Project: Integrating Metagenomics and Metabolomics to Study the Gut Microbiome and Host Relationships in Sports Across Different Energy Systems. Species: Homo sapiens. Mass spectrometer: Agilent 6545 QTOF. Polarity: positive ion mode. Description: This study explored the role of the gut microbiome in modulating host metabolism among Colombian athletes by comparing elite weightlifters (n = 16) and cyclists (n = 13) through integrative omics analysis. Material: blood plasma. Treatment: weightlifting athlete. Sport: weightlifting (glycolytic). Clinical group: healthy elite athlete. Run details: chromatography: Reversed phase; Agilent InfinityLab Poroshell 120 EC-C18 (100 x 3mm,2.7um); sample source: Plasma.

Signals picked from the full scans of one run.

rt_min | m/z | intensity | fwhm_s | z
15.71 | 700.572 | 2.2e3 | 11 | -
15.71 | 772.693 | 1.7e3 | 10 | -
15.71 | 799.180 | 1.7e3 | 4 | -
15.71 | 304.334 | 1.4e3 | 8 | -
15.71 | 865.487 | 1.4e3 | 9 | -
15.71 | 721.593 | 1.4e3 | 7 | -
15.73 | 608.466 | 2.0e3 | 18 | -
15.73 | 722.553 | 1.9e3 | 21 | -
15.73 | 888.509 | 1.8e3 | 12 | -
15.73 | 844.578 | 1.5e3 | 6 | -
15.73 | 499.402 | 1.4e3 | 7 | -
15.74 | 798.632 | 4.7e3 | 21 | -
15.74 | 403.359 | 2.6e3 | 12 | -
15.74 | 565.442 | 2.6e3 | 15 | -
15.74 | 533.382 | 2.3e3 | 10 | -
15.74 | 489.356 | 1.9e3 | 7 | -
15.74 | 349.296 | 1.8e3 | 14 | -
15.74 | 822.487 | 1.6e3 | 14 | -
15.74 | 844.611 | 1.4e3 | 10 | -
15.76 | 799.667 | 3.7e3 | 166 | -
15.76 | 541.447 | 3.1e3 | 5 | -
15.76 | 800.641 | 1.6e3 | 8 | -
15.76 | 825.653 | 1.4e3 | 8 | -
15.78 | 619.492 | 7.4e3 | 18 | 1
15.78 | 563.426 | 4.8e3 | 14 | -
15.78 | 163.149 | 2.9e3 | 4 | -
15.78 | 931.494 | 1.8e3 | 43 | -
15.78 | 541.389 | 1.4e3 | 9 | -
15.79 | 839.634 | 3.9e3 | 173 | -
15.79 | 829.679 | 1.6e3 | 19 | -
15.79 | 675.593 | 1.3e3 | 9 | -
15.81 | 291.232 | 6.6e3 | 5 | -
15.81 | 507.346 | 6.0e3 | 4 | -
15.81 | 319.191 | 2.1e3 | 5 | -
15.81 | 775.645 | 1.8e3 | 14 | -
15.81 | 107.050 | 1.5e3 | 7 | -
15.83 | 539.432 | 8.0e3 | 4 | -
15.83 | 405.374 | 7.8e3 | 4 | -
15.83 | 391.358 | 5.6e3 | 12 | -
15.83 | 184.088 | 4.4e3 | 10 | -
15.83 | 773.652 | 2.9e3 | 33 | -
15.83 | 584.488 | 1.9e3 | 6 | -
15.83 | 352.340 | 1.9e3 | 11 | -
15.83 | 121.072 | 1.9e3 | 49 | -
15.83 | 731.657 | 1.9e3 | 10 | -
15.83 | 850.667 | 1.8e3 | 47 | -
15.83 | 849.647 | 1.6e3 | 12 | -
15.83 | 550.629 | 1.6e3 | 16 | -
15.83 | 767.481 | 1.3e3 | 11 | -
15.84 | 561.489 | 3.0e3 | 5 | -
15.86 | 423.308 | 5.5e3 | 9 | -
15.86 | 240.233 | 4.3e3 | 11 | -
15.86 | 170.154 | 4.2e3 | 8 | -
15.86 | 226.217 | 3.7e3 | 13 | -
15.86 | 361.328 | 3.7e3 | 8 | -
15.86 | 55.055 | 2.4e3 | 15 | -
15.88 | 790.669 | 3.9e3 | 9 | -
15.88 | 97.101 | 3.8e3 | 17 | -
15.88 | 815.694 | 3.6e3 | 149 | 1
15.88 | 768.694 | 3.0e3 | 9 | -
15.88 | 757.683 | 1.7e3 | 6 | -
15.89 | 790.621 | 7.0e3 | 152 | 1
15.89 | 577.388 | 4.8e3 | 9 | -
15.89 | 455.336 | 4.1e3 | 4 | -
15.89 | 107.086 | 3.3e3 | 24 | -
15.89 | 755.574 | 3.1e3 | 20 | -
15.89 | 543.403 | 3.1e3 | 13 | -
15.89 | 485.400 | 2.7e3 | 6 | -
15.89 | 119.086 | 2.7e3 | 16 | -
15.89 | 697.526 | 2.6e3 | 5 | -
15.89 | 503.376 | 2.5e3 | 16 | -
15.89 | 755.601 | 2.3e3 | 24 | -
15.89 | 852.558 | 2.3e3 | 5 | -
15.89 | 595.351 | 2.2e3 | 6 | -
15.89 | 825.618 | 2.0e3 | 28 | -
15.89 | 801.617 | 1.9e3 | 34 | -
15.89 | 721.592 | 1.9e3 | 8 | -
15.89 | 633.471 | 1.8e3 | 12 | -
15.89 | 825.651 | 1.7e3 | 9 | -
15.91 | 354.194 | 9.0e3 | 4 | -
15.91 | 817.593 | 8.8e3 | 6 | -
15.91 | 565.405 | 8.5e3 | 8 | 1
15.91 | 395.221 | 6.4e3 | 5 | -
15.91 | 928.478 | 5.8e3 | 87 | -
15.91 | 441.298 | 5.1e3 | 19 | -
15.91 | 823.527 | 4.8e3 | 12 | -
15.91 | 833.648 | 4.7e3 | 4 | -
15.91 | 803.543 | 4.6e3 | 9 | -
15.91 | 814.571 | 4.4e3 | 8 | 1
15.91 | 778.573 | 4.1e3 | 46 | 1
15.91 | 219.175 | 3.6e3 | 9 | -
15.91 | 356.191 | 3.6e3 | 4 | -
15.91 | 826.545 | 3.4e3 | 10 | -
15.91 | 728.568 | 3.3e3 | 21 | -
15.91 | 489.355 | 2.8e3 | 8 | -
15.91 | 613.445 | 2.7e3 | 15 | -
15.91 | 293.175 | 2.5e3 | 23 | -
15.91 | 559.397 | 2.4e3 | 16 | -
15.91 | 842.603 | 2.3e3 | 4 | -
15.91 | 520.436 | 2.0e3 | 24 | -
15.91 | 944.456 | 1.9e3 | 40 | -
15.91 | 779.602 | 1.9e3 | 6 | -
15.91 | 823.590 | 1.8e3 | 6 | -
15.91 | 543.430 | 1.8e3 | 18 | -
15.93 | 835.660 | 5.7e3 | 8 | -
15.93 | 844.616 | 2.4e3 | 11 | -
15.93 | 800.544 | 2.4e3 | 17 | -
15.93 | 149.133 | 2.3e3 | 25 | -
15.93 | 896.539 | 2.0e3 | 6 | -
15.93 | 663.504 | 1.9e3 | 6 | -
15.93 | 851.567 | 1.6e3 | 7 | -
15.94 | 789.670 | 8.5e3 | 9 | -
15.94 | 212.201 | 5.3e3 | 11 | -
15.94 | 254.249 | 5.0e3 | 10 | -
15.94 | 128.107 | 4.8e3 | 8 | -
15.94 | 303.305 | 4.8e3 | 13 | -
15.94 | 135.117 | 4.8e3 | 16 | -
15.94 | 429.406 | 4.5e3 | 11 | -
15.94 | 114.092 | 4.5e3 | 12 | -
15.94 | 198.186 | 4.2e3 | 15 | -
15.94 | 268.265 | 4.1e3 | 9 | -
15.94 | 282.280 | 4.1e3 | 15 | -
15.94 | 156.138 | 3.5e3 | 10 | -
15.94 | 184.170 | 3.4e3 | 15 | -
15.94 | 296.296 | 3.3e3 | 7 | -
15.94 | 142.123 | 3.1e3 | 11 | -
15.94 | 730.581 | 3.1e3 | 21 | -
15.94 | 824.650 | 2.9e3 | 97 | -
15.94 | 340.392 | 2.8e3 | 16 | -
15.94 | 748.610 | 2.6e3 | 55 | -
15.94 | 100.076 | 2.0e3 | 9 | -
15.94 | 837.674 | 1.7e3 | 11 | -
15.94 | 424.307 | 1.6e3 | 6 | -
15.96 | 541.389 | 3.9e3 | 9 | -
15.96 | 635.486 | 2.9e3 | 23 | -
15.96 | 800.671 | 2.4e3 | 77 | -
15.96 | 194.118 | 2.3e3 | 8 | -
15.96 | 826.572 | 2.2e3 | 5 | -
15.98 | 735.571 | 5.7e3 | 128 | -
15.98 | 501.394 | 4.5e3 | 6 | 1
15.98 | 95.086 | 4.3e3 | 16 | -
15.98 | 69.070 | 4.0e3 | 20 | -
15.98 | 403.358 | 3.4e3 | 4 | -
15.98 | 111.117 | 3.0e3 | 34 | -
15.98 | 698.658 | 2.1e3 | 23 | -
15.99 | 279.232 | 8.3e3 | 6 | -
15.99 | 299.259 | 8.0e3 | 5 | -
15.99 | 207.175 | 7.9e3 | 4 | -
15.99 | 109.101 | 7.4e3 | 18 | -
15.99 | 263.237 | 6.6e3 | 5 | -
15.99 | 253.253 | 6.5e3 | 6 | -
15.99 | 123.117 | 4.2e3 | 15 | -
15.99 | 133.101 | 3.6e3 | 19 | -
15.99 | 549.451 | 3.4e3 | 12 | -
15.99 | 719.578 | 2.8e3 | 65 | -
15.99 | 81.070 | 2.6e3 | 20 | -
15.99 | 541.446 | 2.6e3 | 7 | -
15.99 | 971.242 | 2.1e3 | 12 | -
15.99 | 567.461 | 1.8e3 | 5 | -
15.99 | 799.182 | 1.7e3 | 7 | -
15.99 | 256.301 | 1.5e3 | 7 | -
16.01 | 612.558 | 7.9e3 | 5 | 1
16.01 | 776.606 | 2.5e3 | 17 | -
16.01 | 862.502 | 1.6e3 | 7 | -
16.03 | 537.414 | 5.8e3 | 5 | -
16.03 | 150.027 | 3.2e3 | 30 | -
16.03 | 734.019 | 2.3e3 | 4 | -
16.03 | 127.149 | 1.9e3 | 12 | -
16.03 | 111.081 | 1.9e3 | 11 | -
16.03 | 448.349 | 1.6e3 | 6 | -
16.03 | 441.319 | 1.5e3 | 10 | -
16.04 | 718.580 | 4.7e3 | 99 | -
16.04 | 929.482 | 3.9e3 | 84 | -
16.04 | 580.501 | 1.7e3 | 6 | -
16.06 | 814.687 | 7.1e3 | 157 | -
16.06 | 614.600 | 5.0e3 | 6 | 1
16.06 | 700.523 | 4.7e3 | 7 | -
16.06 | 638.573 | 2.6e3 | 6 | -
16.06 | 720.552 | 2.1e3 | 32 | -
16.06 | 803.600 | 2.0e3 | 18 | -
16.06 | 177.113 | 1.7e3 | 8 | -
16.07 | 433.368 | 7.7e3 | 7 | 1
16.07 | 415.358 | 4.1e3 | 4 | -
16.07 | 773.650 | 3.4e3 | 12 | -
16.07 | 801.684 | 2.7e3 | 69 | -
16.07 | 707.543 | 2.0e3 | 14 | -
16.07 | 507.345 | 2.0e3 | 5 | -
16.07 | 813.551 | 1.9e3 | 12 | -
16.07 | 620.496 | 1.8e3 | 7 | -
16.09 | 579.498 | 3.5e3 | 18 | -
16.09 | 824.613 | 2.9e3 | 75 | -
16.09 | 689.492 | 2.8e3 | 4 | -
16.09 | 533.457 | 2.3e3 | 9 | -
16.09 | 419.340 | 2.2e3 | 12 | -
16.09 | 618.478 | 2.1e3 | 6 | -
16.09 | 840.638 | 2.1e3 | 64 | -
16.09 | 539.433 | 2.0e3 | 9 | -
16.09 | 540.447 | 1.5e3 | 13 | -
16.09 | 675.509 | 1.5e3 | 12 | -
16.11 | 523.437 | 8.0e3 | 5 | -
